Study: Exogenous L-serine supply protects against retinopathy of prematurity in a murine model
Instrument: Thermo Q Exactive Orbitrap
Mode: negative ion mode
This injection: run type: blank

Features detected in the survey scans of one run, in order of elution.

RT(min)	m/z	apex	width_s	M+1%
5.20	174.9608	1.1e4	11	-
5.20	358.8797	7.3e3	14	-
5.22	134.9717	1.8e4	26	-
5.24	279.2320	1.7e4	59	-
5.24	227.0926	1.5e4	22	-
5.24	115.0751	1.5e4	88	-
5.24	279.1103	1.4e4	52	-
5.24	234.9204	1.1e4	33	-
5.24	192.0515	1.1e4	12	-
5.24	127.8959	1.0e4	28	-
5.27	105.0319	1.6e4	103	-
5.27	129.0543	1.4e4	31	-
5.27	69.8987	1.2e4	25	-
5.27	313.1745	1.2e4	15	-
5.29	239.0676	1.5e4	22	-
5.29	148.0866	1.2e4	40	-
5.29	209.0569	1.2e4	51	-
5.29	233.1033	1.1e4	16	-
5.29	238.0722	9.2e3	19	-
5.29	244.0942	8.1e3	15	-
5.31	78.9657	3.3e4	330	-
5.31	135.0186	1.4e4	71	-
5.31	212.8334	1.2e4	16	-
5.31	254.0787	1.0e4	14	-
5.31	203.8331	9.0e3	12	-
5.34	107.0154	3.4e4	20	-
5.34	94.9630	2.4e4	23	-
5.34	84.4573	1.6e4	22	-
5.34	188.0646	1.3e4	20	-
5.34	109.0599	1.2e4	58	-
5.34	204.9334	1.2e4	10	-
5.34	101.0052	1.1e4	9	-
5.34	311.2947	1.1e4	12	-
5.34	74.0235	9.3e3	10	-
5.36	67.0290	3.5e4	31	-
5.36	129.0319	1.1e4	14	-
5.36	247.0939	9.6e3	15	-
5.38	223.8712	3.3e4	4	-
5.38	159.8854	2.9e4	12	-
5.38	277.9995	1.4e4	41	-
